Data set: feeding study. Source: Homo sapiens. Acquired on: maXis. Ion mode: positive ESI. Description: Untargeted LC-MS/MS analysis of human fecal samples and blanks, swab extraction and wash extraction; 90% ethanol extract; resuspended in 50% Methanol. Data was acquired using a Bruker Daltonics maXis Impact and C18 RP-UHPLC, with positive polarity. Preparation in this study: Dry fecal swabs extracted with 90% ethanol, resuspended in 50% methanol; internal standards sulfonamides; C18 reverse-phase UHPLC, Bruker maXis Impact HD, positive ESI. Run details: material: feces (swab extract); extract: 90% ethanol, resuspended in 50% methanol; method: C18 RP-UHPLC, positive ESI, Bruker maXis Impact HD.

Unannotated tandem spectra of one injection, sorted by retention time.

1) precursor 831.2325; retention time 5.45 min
73.0273 8
80.0530 11
87.0423 15
89.0580 57
90.0609 2
102.0653 28
111.0702 3
113.0567 5
115.0726 3
117.0886 7
124.0777 41
131.0669 8
133.0827 100
134.0860 7
144.0731 3
146.0900 20
155.0954 14
159.0977 3
161.1125 2
166.0855 2
168.1027 9
175.0918 7
177.1077 47
178.1113 4
190.1149 3
199.1197 5
219.1164 2
221.1328 11
265.1572 3

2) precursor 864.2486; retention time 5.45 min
73.0274 7
80.0531 8
87.0424 14
89.0579 51
90.0614 2
102.0652 25
111.0706 2
113.0571 5
115.0726 3
117.0883 8
124.0778 33
131.0670 9
133.0828 100
134.0862 7
144.0733 3
146.0902 22
155.0951 15
157.0818 2
159.0978 3
161.1131 2
166.0860 3
168.1028 9
175.0917 8
177.1078 49
178.1112 4
190.1151 3
199.1203 6
219.1171 3
221.1330 12
265.1576 4
309.1826 2

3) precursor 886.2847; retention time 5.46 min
73.0290 7
80.0551 8
87.0445 15
89.0601 51
90.0637 3
102.0678 24
111.0730 2
113.0597 5
115.0751 3
117.0912 8
124.0807 31
131.0703 9
133.0858 100
134.0894 6
144.0769 4
146.0936 21
155.0990 13
159.1014 4
161.1171 3
166.0899 4
168.1068 9
175.0960 8
177.1120 51
178.1154 4
190.1196 4
199.1253 6
219.1223 3
221.1381 13
265.1645 4
309.1898 2

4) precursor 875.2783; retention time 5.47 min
73.0292 7
80.0548 9
87.0445 14
89.0601 50
90.0637 2
102.0678 27
111.0731 3
113.0597 5
115.0757 3
117.0911 8
124.0807 34
131.0703 8
133.0859 100
134.0894 7
144.0769 3
146.0936 21
155.0990 14
157.0854 2
159.1014 4
161.1172 3
166.0903 3
168.1069 9
175.0961 7
177.1120 48
178.1154 4
190.1197 4
199.1248 6
219.1221 3
221.1382 12
265.1649 4
309.1899 2

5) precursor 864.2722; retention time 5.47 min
73.0292 8
80.0549 9
87.0444 14
89.0601 50
90.0636 2
102.0677 28
111.0731 3
113.0596 6
115.0754 3
117.0913 9
124.0806 33
131.0701 9
133.0859 100
134.0894 7
144.0770 4
146.0936 22
155.0989 15
157.0862 2
159.1010 4
166.0903 4
168.1068 8
175.0960 7
177.1118 48
178.1155 4
190.1191 3
199.1245 6
219.1225 3
221.1378 12
265.1643 4

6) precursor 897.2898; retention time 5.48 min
73.0289 7
80.0549 7
87.0446 13
89.0601 49
90.0635 2
102.0677 23
111.0729 2
113.0597 5
115.0752 3
117.0909 8
124.0806 33
131.0702 8
133.0858 100
134.0890 6
144.0768 4
146.0935 21
155.0988 13
157.0857 2
159.1014 4
161.1170 3
166.0895 4
168.1065 9
175.0957 8
177.1119 50
178.1151 4
188.1028 3
190.1194 4
199.1249 6
219.1222 3
221.1379 13
265.1637 4
309.1901 2

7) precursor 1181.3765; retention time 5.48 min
73.0287 3
80.0549 3
87.0444 12
89.0600 45
90.0637 2
102.0676 10
113.0597 7
115.0757 3
117.0907 10
124.0807 17
131.0703 11
133.0859 100
134.0891 7
144.0763 4
146.0939 15
155.0988 8
157.0853 3
159.1018 5
161.1169 5
166.0898 5
168.1065 8
175.0962 13
177.1118 55
178.1152 4
188.1032 5
190.1197 4
199.1248 7
201.1116 3
210.1163 3
212.1326 2
219.1227 5
221.1379 18
243.1516 3
265.1647 8
309.1902 4
353.2162 3

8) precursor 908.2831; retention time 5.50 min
73.0279 6
80.0537 7
87.0431 13
89.0587 50
90.0620 2
102.0662 21
111.0714 2
113.0580 5
115.0733 3
117.0891 9
124.0786 32
131.0681 9
133.0836 100
134.0869 7
144.0743 4
146.0913 22
155.0961 16
159.0990 4
161.1145 3
166.0869 4
168.1039 9
175.0930 8
177.1090 50
178.1122 4
188.1001 3
190.1167 4
199.1218 6
219.1188 3
221.1344 12
243.1467 2
265.1600 4
309.1861 3

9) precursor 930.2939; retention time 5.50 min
73.0279 6
80.0538 7
87.0431 14
89.0586 47
90.0620 2
102.0661 21
113.0582 5
115.0736 3
117.0892 9
124.0786 28
131.0681 9
133.0838 100
134.0872 7
144.0743 5
146.0912 20
155.0963 14
157.0830 3
159.0991 5
161.1146 3
166.0871 5
168.1043 10
175.0932 9
177.1090 51
178.1123 4
188.1000 3
190.1168 5
199.1216 7
219.1185 4
221.1344 13
243.1469 2
265.1601 4
309.1859 3

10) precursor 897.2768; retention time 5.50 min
73.0277 7
80.0538 8
87.0430 15
89.0587 52
90.0613 3
102.0658 24
111.0716 2
113.0578 5
115.0735 4
117.0890 9
124.0787 35
131.0682 8
133.0838 100
134.0874 7
144.0750 4
146.0914 22
155.0964 15
157.0832 2
159.0989 4
161.1146 2
166.0876 6
168.1043 10
175.0929 8
177.1091 49
178.1123 4
188.1002 3
190.1173 3
199.1223 5
219.1175 2
221.1344 11
243.1476 2
265.1608 4

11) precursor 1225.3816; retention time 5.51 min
73.0277 3
80.0538 2
87.0430 13
89.0586 43
102.0666 8
113.0577 7
115.0735 3
117.0890 9
124.0787 15
131.0685 11
133.0837 100
134.0868 6
144.0744 5
146.0915 11
155.0973 8
157.0829 5
159.0989 5
161.1147 6
166.0875 5
168.1039 6
175.0937 11
177.1093 49
178.1135 4
188.1004 4
190.1165 3
199.1222 5
201.1077 3
210.1118 3
219.1192 5
221.1346 17
243.1480 3
245.1335 2
265.1598 7
309.1861 4
353.2110 3
397.2340 3

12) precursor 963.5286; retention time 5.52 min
73.0253 5
80.0508 6
87.0398 15
89.0555 49
90.0591 2
102.0624 19
113.0541 6
115.0695 3
117.0850 10
124.0742 29
131.0631 9
133.0790 100
134.0823 7
144.0692 7
146.0861 21
155.0906 13
157.0776 2
159.0934 5
161.1085 3
166.0813 8
168.0981 10
175.0868 10
177.1027 52
178.1064 5
188.0929 5
190.1103 4
199.1149 6
201.1012 2
210.1055 3
212.1219 2
219.1102 4
221.1265 15
232.1172 3
243.1380 2
265.1500 5
309.1741 3

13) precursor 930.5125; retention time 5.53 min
73.0251 5
73.0612 2
80.0508 8
87.0402 16
89.0554 55
90.0592 3
102.0626 22
113.0541 5
115.0691 3
117.0850 7
124.0743 31
131.0635 9
133.0788 100
134.0822 6
144.0695 9
146.0861 20
155.0909 12
157.0771 3
159.0936 4
161.1084 3
166.0806 6
168.0982 10
175.0856 9
177.1028 51
178.1062 5
188.0929 5
190.1100 5
199.1147 6
210.1034 3
219.1095 3
221.1266 14
232.1168 3
243.1383 2
265.1496 6
309.1734 3
353.1982 2

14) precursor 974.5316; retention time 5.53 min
73.0250 5
80.0509 6
87.0403 13
89.0554 50
90.0594 2
102.0623 19
113.0539 5
115.0693 3
117.0850 10
124.0743 25
131.0636 9
133.0790 100
134.0825 7
144.0695 9
146.0861 20
155.0910 12
157.0776 3
159.0937 4
161.1092 3
166.0814 9
168.0983 10
175.0866 10
177.1027 53
178.1057 5
188.0929 7
190.1099 5
199.1147 6
201.1016 2
210.1048 4
212.1214 3
219.1106 4
221.1266 16
232.1164 3
243.1384 2
265.1499 5
309.1738 3

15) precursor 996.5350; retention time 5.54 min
73.0241 6
80.0499 5
87.0389 15
89.0544 50
90.0572 2
102.0613 18
113.0523 5
115.0681 3
117.0837 9
124.0728 24
131.0617 10
133.0775 100
134.0807 6
144.0680 11
146.0845 17
155.0889 11
157.0759 3
159.0914 5
161.1072 3
166.0794 10
168.0960 9
175.0847 9
177.1008 52
178.1045 4
188.0913 8
190.1075 5
199.1123 5
201.0981 2
210.1027 5
219.1089 4
221.1239 15
232.1148 3
243.1356 2
254.1259 2
265.1475 6
309.1701 3

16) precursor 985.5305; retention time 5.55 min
73.0241 5
80.0504 5
87.0391 14
89.0544 46
90.0577 3
102.0612 18
113.0527 6
115.0680 4
117.0833 8
124.0729 25
131.0622 10
133.0775 100
134.0807 5
144.0677 9
146.0842 19
155.0893 12
157.0758 3
159.0914 4
161.1072 3
166.0797 10
168.0965 8
175.0842 10
177.1009 52
178.1040 4
188.0912 7
190.1077 5
199.1124 5
201.0996 2
210.1025 5
212.1197 2
219.1087 4
221.1239 14
232.1141 3
243.1350 2
265.1476 6
309.1707 3

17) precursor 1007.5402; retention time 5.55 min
73.0244 4
80.0499 5
87.0393 14
89.0544 49
102.0615 17
113.0524 7
115.0682 4
117.0839 11
124.0731 23
131.0619 10
133.0776 100
134.0809 7
144.0679 13
146.0845 20
155.0889 10
157.0753 4
159.0914 5
161.1070 4
166.0799 12
168.0961 9
175.0847 10
177.1010 57
178.1039 4
188.0916 8
190.1078 5
199.1128 5
201.0982 3
210.1028 7
219.1084 4
221.1243 16
232.1142 4
243.1366 3
254.1272 3
265.1469 6
309.1710 4
1006.0131 3

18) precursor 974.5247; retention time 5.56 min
73.0241 3
80.0499 7
87.0391 13
89.0543 48
90.0576 3
102.0610 19
113.0524 6
115.0679 4
117.0840 9
124.0726 25
131.0615 9
133.0775 100
134.0805 7
144.0679 9
146.0845 19
155.0894 11
157.0745 2
159.0910 4
161.1055 3
166.0796 12
168.0960 8
175.0844 9
177.1010 57
178.1046 5
188.0909 8
190.1078 4
199.1131 6
201.1001 3
210.1025 7
212.1198 2
219.1078 4
221.1238 16
232.1150 3
254.1263 3
265.1458 4
309.1714 3

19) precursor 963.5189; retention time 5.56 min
73.0244 3
80.0503 5
87.0388 12
89.0544 53
90.0579 3
102.0614 20
113.0520 5
115.0681 5
117.0833 11
124.0729 26
131.0613 8
133.0776 100
134.0808 8
144.0672 15
146.0843 23
155.0887 10
157.0748 4
159.0909 5
161.1077 4
166.0795 14
168.0967 9
175.0845 10
177.1003 58
178.1035 6
188.0913 10
190.1062 3
199.1120 6
201.0998 3
210.1023 5
212.1207 3
219.1068 4
221.1243 17
232.1132 5
254.1251 3
265.1469 6
309.1700 4

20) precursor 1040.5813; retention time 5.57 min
73.0269 4
80.0520 6
87.0413 16
89.0566 53
102.0638 14
113.0551 7
115.0709 4
117.0865 10
124.0760 20
131.0652 10
133.0807 100
134.0840 7
144.0715 19
146.0880 17
155.0926 9
157.0794 5
159.0953 4
161.1115 4
166.0834 17
168.1002 9
175.0890 10
177.1052 56
178.1092 5
188.0955 14
190.1129 4
199.1171 6
201.1049 3
210.1080 9
219.1143 5
221.1295 17
232.1202 5
254.1315 5
265.1539 5
309.1767 5
1038.8086 3
1039.0576 4

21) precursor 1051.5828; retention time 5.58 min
73.0260 4
80.0512 4
87.0415 12
89.0566 51
102.0642 12
113.0556 7
115.0702 4
117.0863 10
124.0759 18
131.0651 9
133.0807 100
134.0838 7
144.0714 16
146.0879 18
155.0929 9
157.0788 5
159.0955 5
161.1108 3
166.0835 17
168.1004 7
175.0884 10
177.1053 57
178.1094 5
188.0956 14
190.1119 3
199.1174 5
201.1032 4
210.1080 10
219.1145 4
221.1288 14
232.1206 9
254.1334 4
265.1534 6
309.1767 4
1049.8148 4
1050.0614 5

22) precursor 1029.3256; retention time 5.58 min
73.0265 3
80.0525 5
87.0414 12
89.0567 46
102.0640 14
113.0549 6
115.0705 3
117.0870 11
124.0760 19
131.0650 8
133.0807 100
134.0837 7
144.0713 19
146.0882 14
155.0929 8
157.0805 6
159.0949 4
161.1103 4
166.0828 20
168.1008 9
175.0887 11
177.1050 61
178.1083 5
188.0960 13
190.1116 4
199.1175 4
201.1036 4
210.1082 8
219.1106 4
221.1294 16
232.1203 8
243.1422 3
245.1258 3
254.1333 5
265.1521 6
309.1787 4

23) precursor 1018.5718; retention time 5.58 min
73.0263 4
80.0511 3
87.0413 10
89.0566 47
102.0640 12
113.0556 6
117.0867 9
124.0756 18
131.0651 11
133.0808 100
134.0844 9
144.0712 18
146.0875 14
155.0934 7
157.0799 6
159.0948 5
161.1102 4
166.0828 15
168.1001 8
175.0886 9
177.1048 47
178.1084 5
188.0956 14
190.1114 3
199.1169 4
201.1033 3
210.1085 10
219.1125 4
221.1286 16
232.1210 8
243.1427 3
245.1291 3
254.1327 5
265.1535 5
965.5129 3
1017.0410 3

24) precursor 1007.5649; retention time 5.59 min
73.0262 6
87.0412 13
89.0565 54
90.0604 3
102.0643 17
113.0559 4
115.0709 4
117.0859 14
124.0758 18
131.0651 9
133.0812 100
134.0849 9
144.0716 28
146.0886 17
155.0934 13
157.0800 5
159.0960 5
161.1108 4
166.0835 21
168.1016 7
175.0888 10
177.1054 72
178.1080 6
188.0952 18
190.1142 7
199.1162 7
201.1051 5
203.1208 4
210.1073 12
219.1124 5
221.1307 16
232.1192 10
254.1328 11
265.1532 6
309.1765 4
1005.7864 4

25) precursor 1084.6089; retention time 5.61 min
80.0534 5
87.0419 15
89.0577 52
102.0646 13
113.0580 9
117.0885 13
124.0773 15
131.0671 10
133.0825 100
134.0855 9
144.0730 28
146.0909 18
155.0938 4
157.0787 8
161.1118 4
166.0855 27
168.1022 7
175.0916 6
177.1075 63
178.1100 4
179.0931 4
188.0984 19
190.1152 4
199.1185 11
201.1054 8
210.1126 11
221.1331 18
232.1221 9
254.1359 5
267.1429 4
309.1865 5
419.2099 5
815.4346 4
1009.5368 5
1082.8457 5
1083.0907 4

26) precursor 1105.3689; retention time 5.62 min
73.0275 4
87.0426 18
89.0573 51
90.0599 5
102.0658 13
113.0555 10
115.0723 6
117.0884 14
124.0781 15
131.0685 7
133.0824 100
134.0837 4
144.0725 34
146.0901 16
155.0941 5
157.0803 8
159.0972 11
166.0864 14
168.1023 12
175.0917 15
177.1075 63
178.1099 5
188.0987 16
199.1203 5
201.1081 9
210.1101 15
219.1159 4
221.1322 22
232.1231 9
254.1355 10
265.1577 7
309.1826 4
375.1940 4
657.3563 4
903.4923 4
947.5118 4

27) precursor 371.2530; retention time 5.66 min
105.0689 6
107.0845 6
119.0842 10
131.0836 7
133.0999 9
143.0844 5
145.0992 15
147.1141 10
157.0996 9
159.1146 19
161.1305 7
169.0996 5
171.1144 9
173.1296 9
183.1147 6
185.1301 14
187.1462 6
197.1296 6
199.1463 16
201.1593 6
209.1304 6
211.1451 9
213.1613 16
227.1414 6
227.1762 9
239.1774 11
245.1510 15
247.1663 11
254.1989 17
259.1655 6
261.1830 6
273.1830 8
353.2431 11
355.2586 100
356.2617 12
371.2525 16

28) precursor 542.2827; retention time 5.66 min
73.0285 9
80.0541 4
87.0431 5
89.0592 31
102.0666 12
103.0374 4
117.0899 2
124.0796 10
131.0675 2
133.0845 31
137.0599 3
139.0517 3
144.0763 5
146.0925 6
162.1105 100
163.1140 7
165.0878 7
166.0897 2
174.0719 3
177.1105 13
199.0937 2
209.0798 2
221.1377 2
223.0898 2
237.1068 2
245.0450 2
267.1165 2
277.0909 3
295.1449 2
339.1722 5
355.2586 7
381.1806 5
483.2093 12
484.2170 4

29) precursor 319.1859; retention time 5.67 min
107.0834 8
115.0749 6
119.0826 7
123.0788 5
137.0949 17
149.0961 13
151.0727 5
153.0915 5
159.1144 11
163.0731 6
163.1107 5
165.0892 100
166.0931 6
169.0668 5
169.0918 5
173.0941 5
175.0750 5
175.1089 5
177.0886 20
177.1230 5
179.1420 7
187.1092 5
189.0886 8
203.1039 50
204.1111 4
205.1188 5
215.1058 5
217.1172 9
224.1218 8
241.1208 4
263.1602 7
283.1649 11
301.1769 5
317.1146 7
317.1673 5
319.1823 5

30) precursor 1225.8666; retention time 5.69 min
355.2625 59
356.2657 15
357.2682 2
373.2730 100
374.2764 26
375.2789 4
391.2837 7
781.5585 2
799.5690 7
800.5730 4
817.5794 24
818.5837 13
819.5859 3

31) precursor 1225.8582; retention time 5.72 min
355.2600 65
356.2634 16
357.2697 3
373.2699 100
374.2740 27
375.2760 4
391.2823 8
799.5609 6
800.5657 3
817.5750 20
818.5755 14
819.5762 4

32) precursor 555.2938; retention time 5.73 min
73.0273 8
80.0530 4
85.0265 34
87.0417 3
89.0576 23
102.0645 16
105.0666 4
119.0825 10
121.0981 3
122.0246 6
123.0387 3
124.0776 11
130.0827 16
133.0829 26
144.0723 5
144.0984 13
146.0898 6
148.0923 3
163.1445 3
164.0338 3
166.0838 3
177.1080 10
181.0788 5
183.0596 10
189.1593 8
203.1745 9
231.1676 5
243.1402 4
251.1169 3
274.1036 8
333.1968 22
334.1992 6
378.2536 5
394.2833 4
426.2538 6
555.2938 100

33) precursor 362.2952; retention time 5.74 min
91.0521 24
117.0670 4
119.0825 100
120.0864 8
242.2040 20
243.2098 2
244.2205 5
270.2354 27
271.2364 4
362.2952 56

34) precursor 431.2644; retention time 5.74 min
97.0631 3
109.0989 1
121.0995 1
123.0782 2
133.0980 2
135.0755 1
135.1131 2
137.0536 1
137.0900 1
145.0460 1
147.1147 1
149.0923 2
153.0860 2
157.0941 1
159.1129 2
165.0871 12
171.1120 3
173.0790 1
196.2016 2
197.0725 1
201.1542 1
205.1175 1
209.0703 1
213.1601 2
241.1887 1
245.0414 5
255.2007 2
265.1093 1
355.2544 5
356.2568 2
397.2980 1
411.2106 1
413.2558 1
413.2867 1
429.2479 4
431.2643 100

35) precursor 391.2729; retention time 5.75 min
95.0839 9
105.0684 9
107.0831 13
109.0977 9
119.0827 12
121.0952 6
133.0977 18
135.1144 6
139.0022 9
143.0822 7
145.0972 16
147.1128 16
149.0912 5
157.0947 6
159.1124 16
161.1289 17
171.1135 10
173.1271 7
175.1076 5
175.1452 6
187.1427 8
193.1179 9
199.1437 7
213.1583 41
214.1624 7
215.1718 6
229.1513 5
241.1522 5
241.1886 6
245.1464 5
247.1584 5
259.1607 6
319.2308 7
337.2470 11
355.2520 100
356.2572 20

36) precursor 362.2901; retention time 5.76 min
91.0507 67
92.0528 3
119.0810 16
270.2319 89
271.2350 12
362.2896 100

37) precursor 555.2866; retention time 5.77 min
73.0261 33
80.0514 15
85.0263 12
87.0405 24
89.0567 85
102.0633 45
115.0699 6
123.0372 13
124.0757 49
130.0814 8
131.0648 8
133.0810 100
134.0832 7
137.0543 9
144.0705 12
144.0966 6
146.0875 15
155.0919 9
165.0867 7
166.0820 8
168.0999 6
174.0653 9
177.1051 47
179.0982 7
181.0792 6
183.0586 7
188.0970 6
189.1573 7
195.0923 6
196.0784 7
209.0710 6
221.1301 9
333.1935 19
355.2450 6
437.2147 6
555.2853 52

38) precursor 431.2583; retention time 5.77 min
95.0820 16
107.0814 18
109.0971 19
119.0809 17
121.0968 20
133.0951 29
135.1116 29
145.0954 24
147.1107 35
149.1268 25
158.0749 35
159.1101 29
161.1269 39
163.1050 18
173.1245 24
175.1411 30
177.1197 36
187.1396 17
199.1411 21
201.1550 62
211.1413 25
213.1553 28
215.1707 35
227.1695 19
229.1463 20
239.1700 16
254.1919 27
255.1991 17
321.2446 73
322.2472 18
339.2541 90
340.2572 17
413.2885 17
414.2841 70
415.2875 32
431.2589 100

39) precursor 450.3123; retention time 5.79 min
107.0840 8
119.0830 8
121.0988 11
133.0987 12
135.1140 13
147.1139 15
149.1293 15
158.0780 25
159.1138 13
161.1295 22
163.1083 9
163.1454 8
175.1446 21
177.1240 17
185.1286 8
187.1443 9
189.1601 12
199.1439 7
201.1598 39
202.1637 7
211.1439 10
213.1598 12
215.1753 28
227.1747 8
229.1549 9
229.1909 7
238.1393 8
252.1545 7
254.1986 8
257.1849 7
321.2513 38
322.2551 11
339.2618 64
340.2650 18
414.2917 100
415.2955 29

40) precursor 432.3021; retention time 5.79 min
95.0840 24
107.0835 35
109.0999 24
119.0836 28
121.0988 34
131.0832 21
133.0987 27
135.1142 34
145.0986 35
147.1143 48
149.1294 39
158.0778 55
159.1141 44
161.1291 49
163.1075 19
163.1445 22
173.1286 25
175.1453 36
177.1239 30
185.1297 19
187.1442 25
189.1594 31
199.1445 27
201.1599 74
211.1438 31
213.1596 33
215.1753 58
227.1787 19
254.1982 31
255.2046 22
257.1850 22
321.2510 66
339.2621 100
340.2648 30
414.2929 81
415.2960 27
